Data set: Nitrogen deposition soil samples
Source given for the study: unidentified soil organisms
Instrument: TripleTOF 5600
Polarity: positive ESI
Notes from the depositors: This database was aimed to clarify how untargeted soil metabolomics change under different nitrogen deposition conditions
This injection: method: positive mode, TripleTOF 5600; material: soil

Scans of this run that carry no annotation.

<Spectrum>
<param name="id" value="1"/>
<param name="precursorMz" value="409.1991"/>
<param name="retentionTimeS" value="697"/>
<mz>105.0733 106.0747 107.0509 121.0611 133.0632 133.0684 134.0656 134.0737 145.0658 148.0861 148.0934 165.0899 181.0808 182.0876 409.1956</mz>
<RelativeIntensity>75 20 172 21 112 22 51 11 47 12 36 19 92 66 1000</RelativeIntensity>
</Spectrum>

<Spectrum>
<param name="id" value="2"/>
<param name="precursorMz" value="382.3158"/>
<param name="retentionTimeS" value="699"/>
<mz>45.0412 85.1057 87.0463 89.0613 94.0682 133.0905 136.1097 213.1022 239.1464 255.1456 256.1483 256.1588 340.2419 365.2930</mz>
<RelativeIntensity>284 391 396 1000 617 326 165 825 874 677 678 452 521 810</RelativeIntensity>
</Spectrum>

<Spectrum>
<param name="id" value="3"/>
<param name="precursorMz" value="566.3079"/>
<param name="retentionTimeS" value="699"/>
<mz>107.0509 121.0638 133.0628 145.0629 147.0785 159.0822 163.0747 269.1098 278.2840 296.2908 325.1430 548.5390 548.5582</mz>
<RelativeIntensity>78 165 58 121 121 142 224 123 1000 474 203 351 117</RelativeIntensity>
</Spectrum>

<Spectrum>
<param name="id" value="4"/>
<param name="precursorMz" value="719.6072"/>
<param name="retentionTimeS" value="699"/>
<mz>384.3239 385.3280 401.3535 402.3543 666.5991 684.6033 702.6233</mz>
<RelativeIntensity>218 252 134 221 1000 205 545</RelativeIntensity>
</Spectrum>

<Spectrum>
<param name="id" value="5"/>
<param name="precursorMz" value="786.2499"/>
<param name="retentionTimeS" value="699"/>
<mz>46.0685 102.1290 216.1844 349.2831 353.2738 356.3046 356.3187 384.3194 384.3427 385.3039 385.3307 395.1871 402.3547 402.3732 666.5948 666.6613 719.5975 719.6611 720.6542 751.6768 786.2536</mz>
<RelativeIntensity>113 334 113 48 96 338 145 773 351 301 1000 305 770 385 892 132 618 274 275 70 787</RelativeIntensity>
</Spectrum>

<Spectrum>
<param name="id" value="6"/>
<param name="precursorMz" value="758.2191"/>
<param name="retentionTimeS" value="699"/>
<mz>73.0487 147.0661 207.0329 221.0834 266.9993 281.0509 324.9893 326.9672 341.0168 355.0688 369.1245 415.0367 429.0883 503.1042 758.2172</mz>
<RelativeIntensity>27 63 49 91 42 491 20 56 226 120 23 146 225 245 1000</RelativeIntensity>
</Spectrum>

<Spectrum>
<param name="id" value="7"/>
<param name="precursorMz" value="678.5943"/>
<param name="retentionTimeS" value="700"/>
<mz>87.0484 89.0635 133.0854 147.0781 151.0626 247.2082 265.1704 276.2245 291.2379 416.3925 497.1811 549.4738 549.5009 619.5133 619.5352 660.4958 660.5111 660.5892 660.6291 660.6672 661.4421 678.5974</mz>
<RelativeIntensity>48 220 164 503 699 326 84 215 420 529 173 790 577 484 129 67 200 133 266 200 1000 338</RelativeIntensity>
</Spectrum>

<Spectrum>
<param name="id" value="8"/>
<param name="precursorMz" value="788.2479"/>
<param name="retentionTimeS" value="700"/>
<mz>46.0681 102.1307 327.2622 327.2916 339.2854 401.3432 412.3587 591.5275 591.5504 609.5500 665.6009 665.6284 667.6251 683.6215 693.6282 693.6542 701.6143 703.6201 703.6472 703.6661 720.5889 788.2473</mz>
<RelativeIntensity>130 167 94 126 96 104 212 85 232 86 448 135 90 136 183 229 598 346 461 184 280 1000</RelativeIntensity>
</Spectrum>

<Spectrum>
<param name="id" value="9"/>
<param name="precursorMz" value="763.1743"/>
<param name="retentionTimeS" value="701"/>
<mz>281.0501 282.0507 283.0505 284.0516 341.0186 344.0138 358.0675 402.3599 420.0282 430.0919 433.0938 506.1081 508.1006 666.5959 667.5900 667.6214 668.6122 686.6227 703.6123 703.6396 704.6311 746.3745</mz>
<RelativeIntensity>234 343 642 362 238 229 386 248 264 267 224 242 254 305 417 250 1000 422 242 328 727 616</RelativeIntensity>
</Spectrum>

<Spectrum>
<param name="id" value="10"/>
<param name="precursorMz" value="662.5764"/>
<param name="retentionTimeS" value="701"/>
<mz>100.1141 247.2033 278.2831 291.2311 378.2664 396.1854 563.4465 604.4911 607.3856 662.5741</mz>
<RelativeIntensity>194 153 54 83 63 129 615 80 319 1000</RelativeIntensity>
</Spectrum>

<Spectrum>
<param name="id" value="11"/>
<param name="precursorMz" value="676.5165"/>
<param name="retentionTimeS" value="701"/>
<mz>358.3061 359.3108 360.3222 377.3521 385.3377 386.3228 386.3470 403.3457 560.5395 578.5468 579.5558 596.5406 618.5488 619.5176 640.4868 641.5857 658.5010 658.6185 659.4252 659.5862 659.6088 676.5239</mz>
<RelativeIntensity>84 169 254 65 87 66 66 67 171 536 80 82 125 55 113 775 1000 114 314 114 114 637</RelativeIntensity>
</Spectrum>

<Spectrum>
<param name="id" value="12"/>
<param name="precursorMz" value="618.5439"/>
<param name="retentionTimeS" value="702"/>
<mz>80.0487 81.0705 111.0440 124.0065 129.0567 183.0990 201.1100 252.2686 283.2689 284.2488 291.2297 334.2380 352.2521 401.2210 529.2737 573.2736 573.4136 582.4567 600.4412 600.4684 601.3297 618.5383</mz>
<RelativeIntensity>12 11 9 12 12 9 30 9 12 11 15 81 68 15 12 10 29 15 36 164 28 1000</RelativeIntensity>
</Spectrum>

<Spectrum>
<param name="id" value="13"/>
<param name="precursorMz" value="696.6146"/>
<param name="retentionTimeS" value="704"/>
<mz>100.1149 121.0672 381.3786 466.4541 540.4652 619.5809 619.6164 637.6150 637.6422 647.6350 660.5818 660.6146 678.6085 696.6050</mz>
<RelativeIntensity>28 40 58 48 36 30 257 39 39 56 80 34 652 1000</RelativeIntensity>
</Spectrum>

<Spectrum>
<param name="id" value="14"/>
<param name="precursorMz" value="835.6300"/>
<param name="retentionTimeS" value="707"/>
<mz>116.9688 134.9779 195.0361 358.3143 386.3408 575.5174 664.5901 723.5905 835.6243</mz>
<RelativeIntensity>97 45 1000 90 110 73 48 123 699</RelativeIntensity>
</Spectrum>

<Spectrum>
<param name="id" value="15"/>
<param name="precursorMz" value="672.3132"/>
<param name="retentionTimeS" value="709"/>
<mz>105.0716 107.0516 133.0704 145.0686 163.0752 181.0862 249.0964 269.1206 358.3171 386.3360 613.5480 637.2606 641.5858 654.5824 655.6000 672.3088</mz>
<RelativeIntensity>113 100 96 33 176 56 175 91 523 217 206 140 140 354 142 1000</RelativeIntensity>
</Spectrum>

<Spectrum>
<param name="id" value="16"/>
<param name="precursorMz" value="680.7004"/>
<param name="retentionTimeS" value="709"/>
<mz>100.1136 338.3518 355.3757 364.3509 366.3876 381.3827 383.3955 383.4081 495.2611 607.3922 621.6252 644.6221 645.6213 662.6577 663.4762 663.6242 663.6521 664.4666</mz>
<RelativeIntensity>78 92 152 53 64 184 43 82 241 116 1000 57 984 57 64 136 65 43</RelativeIntensity>
</Spectrum>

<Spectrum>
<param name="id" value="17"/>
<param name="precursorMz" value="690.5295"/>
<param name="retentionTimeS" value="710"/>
<mz>164.0935 259.2289 364.3600 364.3735 381.3875 383.3927 690.5247</mz>
<RelativeIntensity>214 20 24 18 31 12 1000</RelativeIntensity>
</Spectrum>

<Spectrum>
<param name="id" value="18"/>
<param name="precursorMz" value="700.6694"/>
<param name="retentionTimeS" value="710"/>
<mz>105.0706 355.3002 358.3099 375.3369 384.3256 386.3438 401.3530 403.3661 641.5946 664.5870 665.5955 683.6126 700.6646</mz>
<RelativeIntensity>40 65 166 82 434 221 317 97 438 47 1000 203 404</RelativeIntensity>
</Spectrum>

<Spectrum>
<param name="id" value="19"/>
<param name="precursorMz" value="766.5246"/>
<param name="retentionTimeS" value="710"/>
<mz>100.1102 102.1292 173.1259 355.3037 358.3217 384.3279 386.3285 386.3489 401.3620 403.3611 631.4782 641.5804 647.6571 649.6284 665.5992 667.6014 667.6400 681.6946 693.6749 708.6072 749.4741 749.5176</mz>
<RelativeIntensity>209 480 244 197 219 1000 137 365 186 186 495 176 236 118 359 359 120 121 305 370 127 381</RelativeIntensity>
</Spectrum>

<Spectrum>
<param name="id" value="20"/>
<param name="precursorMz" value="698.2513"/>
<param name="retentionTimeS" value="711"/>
<mz>147.0718 207.0294 221.0837 281.0531 295.1025 369.1233 386.3375 425.3282 509.4986 551.5031 618.5440 619.5262 644.6059 662.6353 680.6147 680.6578 698.2475</mz>
<RelativeIntensity>51 77 250 161 117 140 65 102 122 110 1000 135 72 48 166 49 50</RelativeIntensity>
</Spectrum>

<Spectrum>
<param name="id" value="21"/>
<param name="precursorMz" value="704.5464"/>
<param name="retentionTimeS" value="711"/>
<mz>164.0934 384.3251 385.3292 386.3330 387.3412 388.3444 401.3480 402.3547 403.3590 404.3689 405.3804 641.5800 668.6030 669.6161 686.6139 686.6353 687.6234 704.5408</mz>
<RelativeIntensity>261 106 263 235 258 125 46 207 166 105 50 74 592 1000 57 65 441 193</RelativeIntensity>
</Spectrum>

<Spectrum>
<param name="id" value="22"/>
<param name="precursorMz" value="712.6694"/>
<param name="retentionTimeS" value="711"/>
<mz>355.2914 367.2957 381.3931 384.3228 385.3256 386.3397 401.3592 403.3589 403.3875 466.4615 484.4778 645.6334 649.6307 649.6520 667.6040 667.6636 681.6570 695.6376 704.6277 704.6440 712.6636</mz>
<RelativeIntensity>75 60 64 291 46 402 127 107 53 112 59 83 60 68 1000 65 89 70 63 167 342</RelativeIntensity>
</Spectrum>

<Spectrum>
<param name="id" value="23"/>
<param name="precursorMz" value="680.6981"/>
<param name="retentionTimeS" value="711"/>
<mz>100.1134 355.3672 364.3622 381.3833 383.4023 495.2652 551.3296 607.3950 621.6292 644.6218 645.6278 662.6174 663.4501 663.6358</mz>
<RelativeIntensity>72 111 81 321 139 71 50 41 781 53 1000 68 101 231</RelativeIntensity>
</Spectrum>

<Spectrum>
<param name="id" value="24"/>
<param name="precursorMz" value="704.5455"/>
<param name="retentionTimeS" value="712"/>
<mz>164.0929 384.3227 385.3280 386.3326 387.3401 388.3466 401.3495 402.3540 403.3586 404.3654 405.3733 641.5883 666.5933 667.5975 668.5984 669.6158 686.6205 687.6277 704.5389</mz>
<RelativeIntensity>406 93 215 295 248 142 63 168 159 100 43 49 78 41 767 1000 140 333 800</RelativeIntensity>
</Spectrum>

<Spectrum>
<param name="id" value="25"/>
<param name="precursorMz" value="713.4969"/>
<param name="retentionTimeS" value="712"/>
<mz>105.0730 120.0834 384.3246 385.3282 401.3466 403.3656 404.3744 414.3569 414.3769 431.3905 466.4524 484.4644 580.4839 646.6399 668.5940 668.6312 668.6566 695.6270 695.6573 695.6782</mz>
<RelativeIntensity>103 55 529 430 504 135 68 377 137 140 887 538 41 257 1000 412 109 975 554 44</RelativeIntensity>
</Spectrum>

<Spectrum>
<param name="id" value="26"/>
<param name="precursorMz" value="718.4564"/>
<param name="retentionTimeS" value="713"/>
<mz>355.2961 384.3250 401.3509 665.5942 683.6050 701.6160</mz>
<RelativeIntensity>48 374 306 1000 226 523</RelativeIntensity>
</Spectrum>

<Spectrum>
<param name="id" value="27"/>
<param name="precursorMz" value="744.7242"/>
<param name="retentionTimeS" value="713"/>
<mz>384.3257 386.3416 401.3506 403.3708 665.5956 667.6116 685.6185</mz>
<RelativeIntensity>294 314 209 177 40 1000 415</RelativeIntensity>
</Spectrum>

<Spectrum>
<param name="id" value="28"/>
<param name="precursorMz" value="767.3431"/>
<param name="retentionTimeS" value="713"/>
<mz>89.0602 100.1144 102.1290 385.3374 395.1737 569.2582 632.4756 648.6463 649.6611 666.6595 667.6166 668.6215 707.6172 707.6448 750.5067 767.3424</mz>
<RelativeIntensity>8 9 22 9 165 8 17 17 9 43 12 47 17 9 22 1000</RelativeIntensity>
</Spectrum>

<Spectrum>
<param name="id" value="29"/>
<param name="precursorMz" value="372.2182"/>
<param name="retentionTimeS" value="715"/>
<mz>60.0831 73.0320 89.0608 121.0707 177.1131 266.9969 268.0014 372.2127</mz>
<RelativeIntensity>1000 246 164 45 55 67 334 277</RelativeIntensity>
</Spectrum>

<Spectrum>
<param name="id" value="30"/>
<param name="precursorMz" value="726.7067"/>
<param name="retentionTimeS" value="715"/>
<mz>364.3546 381.3791 386.3403 537.4846 645.6262 663.6308 663.6566 667.6105 667.6628 681.6482 681.6863</mz>
<RelativeIntensity>72 290 93 47 1000 248 93 142 84 699 47</RelativeIntensity>
</Spectrum>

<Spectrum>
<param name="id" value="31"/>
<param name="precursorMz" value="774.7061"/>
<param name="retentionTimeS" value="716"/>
<mz>74.0978 384.3277 401.3535 401.3764 412.3477 429.3790 594.5753 665.5988 666.6074 667.6288 683.5991 683.6247 685.5962 693.6177 701.6199 711.6384 729.6770 739.5610</mz>
<RelativeIntensity>466 186 172 54 55 56 66 975 70 187 71 189 95 107 1000 96 73 209</RelativeIntensity>
</Spectrum>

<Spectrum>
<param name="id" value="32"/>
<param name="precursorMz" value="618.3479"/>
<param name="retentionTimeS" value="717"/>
<mz>111.0485 129.0568 133.0887 201.1055 255.1537 283.2543 329.1612 334.2436 352.2485 401.2083 481.1829 600.4592 601.3105 601.3504 601.4404 618.3411</mz>
<RelativeIntensity>112 121 102 214 85 119 161 195 466 178 117 1000 283 87 218 792</RelativeIntensity>
</Spectrum>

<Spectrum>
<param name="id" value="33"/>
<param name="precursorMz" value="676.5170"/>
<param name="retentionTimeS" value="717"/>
<mz>284.2931 312.2866 358.3099 359.3099 360.3221 376.3390 385.3094 385.3293 395.1725 402.3536 403.3528 560.5489 578.5441 578.5759 591.2430 591.5031 608.5154 641.5803 641.6086 658.4711 658.4972 659.5960</mz>
<RelativeIntensity>91 143 153 204 128 105 79 159 80 81 135 335 519 194 98 229 100 666 188 225 1000 727</RelativeIntensity>
</Spectrum>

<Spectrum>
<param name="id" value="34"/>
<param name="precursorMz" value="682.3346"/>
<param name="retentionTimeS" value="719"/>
<mz>100.1125 364.3563 365.3595 381.3828 382.3856 645.6243 646.6293 664.6401</mz>
<RelativeIntensity>42 48 49 184 237 50 1000 266</RelativeIntensity>
</Spectrum>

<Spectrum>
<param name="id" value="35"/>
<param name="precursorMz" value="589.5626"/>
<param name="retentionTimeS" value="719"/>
<mz>111.0454 173.0839 291.2296 305.3024 308.2972 325.3232 373.1897 571.5627 572.5264 573.2845 589.5706</mz>
<RelativeIntensity>21 34 11 23 11 12 50 47 62 226 1000</RelativeIntensity>
</Spectrum>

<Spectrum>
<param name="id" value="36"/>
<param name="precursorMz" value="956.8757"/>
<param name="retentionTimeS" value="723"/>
<mz>358.3094 375.3378 384.3225 401.3514 639.5820 921.8018 921.8376 939.8408</mz>
<RelativeIntensity>139 94 96 121 928 44 87 1000</RelativeIntensity>
</Spectrum>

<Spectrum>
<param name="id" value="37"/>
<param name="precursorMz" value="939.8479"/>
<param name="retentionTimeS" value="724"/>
<mz>358.3087 375.3361 384.3267 401.3498 639.5768 921.8348 939.8438</mz>
<RelativeIntensity>145 117 114 134 1000 195 847</RelativeIntensity>
</Spectrum>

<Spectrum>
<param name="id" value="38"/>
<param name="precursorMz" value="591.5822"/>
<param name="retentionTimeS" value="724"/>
<mz>111.1201 304.2641 308.2899 310.3081 346.3039 574.2740 591.5884</mz>
<RelativeIntensity>97 1000 724 525 256 110 948</RelativeIntensity>
</Spectrum>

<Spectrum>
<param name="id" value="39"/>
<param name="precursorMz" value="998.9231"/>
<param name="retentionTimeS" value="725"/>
<mz>358.3038 358.3207 375.3289 384.3250 401.3532 639.5735 639.6114 639.6401 663.5577 665.5935 921.7831 921.8320 939.7942 939.8486 939.9117 961.8220 961.8764 963.8687 981.8141 981.8538</mz>
<RelativeIntensity>62 67 64 142 216 1000 72 56 45 125 40 67 40 901 95 280 48 55 41 41</RelativeIntensity>
</Spectrum>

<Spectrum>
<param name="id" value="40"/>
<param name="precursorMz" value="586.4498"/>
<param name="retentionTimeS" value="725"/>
<mz>85.1029 89.0611 107.0542 117.0892 133.0663 133.0871 163.0746 177.1128 195.0343 214.2553 243.2280 251.0996 287.2551 304.2530 313.2688 397.3801 415.2502 419.1796 551.5330 569.4135 569.4444 586.4539</mz>
<RelativeIntensity>97 347 82 114 114 235 117 201 229 96 82 83 89 183 163 157 80 81 123 784 94 1000</RelativeIntensity>
</Spectrum>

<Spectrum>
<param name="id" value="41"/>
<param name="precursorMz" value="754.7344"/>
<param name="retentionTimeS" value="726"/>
<mz>74.0986 381.3882 645.6326 663.6302 681.6476 709.6886</mz>
<RelativeIntensity>73 210 957 278 1000 82</RelativeIntensity>
</Spectrum>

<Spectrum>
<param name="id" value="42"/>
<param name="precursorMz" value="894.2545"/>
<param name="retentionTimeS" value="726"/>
<mz>80.0506 645.6176 724.6017</mz>
<RelativeIntensity>1000 54 547</RelativeIntensity>
</Spectrum>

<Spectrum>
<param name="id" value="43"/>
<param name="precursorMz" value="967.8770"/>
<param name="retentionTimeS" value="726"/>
<mz>384.3240 384.3511 386.3401 401.3542 402.3433 403.3658 665.5463 665.5925 665.6431 666.5883 667.6053 668.6147 724.5741 922.9388 949.8473</mz>
<RelativeIntensity>284 92 146 399 94 118 40 677 40 263 1000 91 63 95 386</RelativeIntensity>
</Spectrum>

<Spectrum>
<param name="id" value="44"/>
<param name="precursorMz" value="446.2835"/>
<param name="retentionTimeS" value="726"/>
<mz>60.0894 74.0983 89.0631 131.0729 133.0629 145.0711 163.0749 446.2851</mz>
<RelativeIntensity>32 211 26 31 32 33 52 1000</RelativeIntensity>
</Spectrum>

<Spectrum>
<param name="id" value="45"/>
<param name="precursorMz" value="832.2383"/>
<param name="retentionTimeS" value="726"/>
<mz>147.0659 207.0313 221.0835 267.0022 281.0517 295.1058 341.0193 355.0699 415.0357 429.0835 503.1059 832.2368</mz>
<RelativeIntensity>44 59 161 55 262 39 100 759 87 84 63 1000</RelativeIntensity>
</Spectrum>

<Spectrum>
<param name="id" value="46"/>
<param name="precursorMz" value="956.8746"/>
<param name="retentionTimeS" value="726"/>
<mz>281.0537 355.0717 358.3101 375.3331 384.3267 401.3484 639.5768 921.7824 921.8311 921.8771 939.8401</mz>
<RelativeIntensity>89 67 107 58 69 198 708 64 102 109 1000</RelativeIntensity>
</Spectrum>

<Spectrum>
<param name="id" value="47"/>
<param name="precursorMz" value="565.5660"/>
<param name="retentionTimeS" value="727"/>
<mz>277.2407 281.2967 282.2820 299.3108 309.3185 309.3335 310.3115 327.3422</mz>
<RelativeIntensity>59 249 655 513 146 178 1000 129</RelativeIntensity>
</Spectrum>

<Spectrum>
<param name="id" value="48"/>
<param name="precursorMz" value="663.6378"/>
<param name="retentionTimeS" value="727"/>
<mz>100.1126 364.3596 381.3788 495.2680 551.3358 645.6219 663.6354</mz>
<RelativeIntensity>65 205 300 239 131 1000 274</RelativeIntensity>
</Spectrum>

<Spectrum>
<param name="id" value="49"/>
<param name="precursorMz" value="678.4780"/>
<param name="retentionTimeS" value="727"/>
<mz>57.0742 89.0617 89.0690 121.0673 133.0718 133.0884 177.1096 291.2211 661.4276 661.4457 678.4813</mz>
<RelativeIntensity>35 76 33 57 40 53 31 147 59 178 1000</RelativeIntensity>
</Spectrum>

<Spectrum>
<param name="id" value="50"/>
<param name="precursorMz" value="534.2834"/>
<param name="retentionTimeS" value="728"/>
<mz>60.0829 155.0675 173.0798 517.2227 517.2601 534.2866</mz>
<RelativeIntensity>284 238 1000 938 72 294</RelativeIntensity>
</Spectrum>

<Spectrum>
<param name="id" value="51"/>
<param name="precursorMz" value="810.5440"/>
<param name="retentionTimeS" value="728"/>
<mz>105.0727 117.0730 118.1237 311.2603 313.2706 355.2931 384.3308 401.3448 401.3610 537.4879 549.4702 549.5004 550.5053 665.5737 665.5933 665.6235 725.5692 725.5980 725.6377 810.5394</mz>
<RelativeIntensity>193 91 46 111 277 197 1000 439 126 49 49 564 344 216 322 135 56 705 56 447</RelativeIntensity>
</Spectrum>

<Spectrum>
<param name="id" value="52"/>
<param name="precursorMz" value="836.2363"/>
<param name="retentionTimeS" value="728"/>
<mz>147.0623 221.0869 222.0816 223.0768 281.0461 282.0484 283.0490 284.0433 355.0599 355.0796 356.0698 357.0648 358.0732 359.0609 400.9796 401.3426 401.9815 415.0316 576.5646 701.5919 819.1622 836.2448</mz>
<RelativeIntensity>62 108 51 51 101 115 172 116 121 145 202 403 178 65 69 69 69 52 62 204 184 1000</RelativeIntensity>
</Spectrum>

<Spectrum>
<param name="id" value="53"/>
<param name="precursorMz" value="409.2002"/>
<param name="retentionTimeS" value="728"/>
<mz>91.0540 106.0812 107.0486 133.0637 134.0706 134.0770 135.0792 145.0641 147.0810 163.0792 181.0849 182.0935 409.1975</mz>
<RelativeIntensity>10 11 142 195 73 24 49 25 83 27 93 64 1000</RelativeIntensity>
</Spectrum>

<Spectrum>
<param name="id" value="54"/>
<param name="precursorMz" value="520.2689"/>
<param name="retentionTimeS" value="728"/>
<mz>46.0680 60.0824 74.1007 89.0649 145.0632 147.0733 149.0256 177.0549 177.1057 242.2859</mz>
<RelativeIntensity>812 155 259 284 362 486 856 267 1000 312</RelativeIntensity>
</Spectrum>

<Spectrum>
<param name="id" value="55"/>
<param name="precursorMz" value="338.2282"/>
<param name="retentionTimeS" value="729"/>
<mz>43.0577 60.0823 89.0582 101.0599 116.9655 134.0912 245.0441</mz>
<RelativeIntensity>59 419 256 1000 391 209 283</RelativeIntensity>
</Spectrum>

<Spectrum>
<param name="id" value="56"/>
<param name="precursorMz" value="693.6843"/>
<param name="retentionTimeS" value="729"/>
<mz>100.1129 360.3143 381.3887 394.3995 403.3714 444.4074 578.5601 647.6145 675.6558 675.6799 693.6746</mz>
<RelativeIntensity>169 400 769 279 56 119 203 215 292 728 1000</RelativeIntensity>
</Spectrum>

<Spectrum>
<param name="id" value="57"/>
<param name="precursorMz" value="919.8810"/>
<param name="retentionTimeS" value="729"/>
<mz>355.3740 619.5698 619.6047 901.8471</mz>
<RelativeIntensity>69 106 1000 266</RelativeIntensity>
</Spectrum>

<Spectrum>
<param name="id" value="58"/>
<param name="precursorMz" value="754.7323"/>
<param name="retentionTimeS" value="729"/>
<mz>74.1018 364.3676 381.3853 547.4803 645.6282 663.6411 663.6669 681.6451</mz>
<RelativeIntensity>72 170 130 52 677 228 115 1000</RelativeIntensity>
</Spectrum>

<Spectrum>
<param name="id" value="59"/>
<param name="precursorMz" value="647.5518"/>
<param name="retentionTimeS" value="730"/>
<mz>339.2435 360.3239 360.3480 381.2932 383.4026 402.3643 402.3896 444.4154 444.4479 647.5464</mz>
<RelativeIntensity>30 168 31 53 84 199 59 435 57 1000</RelativeIntensity>
</Spectrum>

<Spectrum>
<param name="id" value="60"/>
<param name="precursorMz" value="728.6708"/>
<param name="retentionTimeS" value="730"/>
<mz>383.3867 384.3121 384.3329 386.3362 401.3485 403.3623 445.4201 565.5057 647.6217 647.6439 649.5452 665.5923 665.6641 669.6083 669.6342 682.6553 683.6062 683.6286 683.6516 693.6023 693.6387 728.6611</mz>
<RelativeIntensity>116 132 248 413 373 167 59 94 553 212 212 1000 61 451 123 93 228 114 487 63 104 128</RelativeIntensity>
</Spectrum>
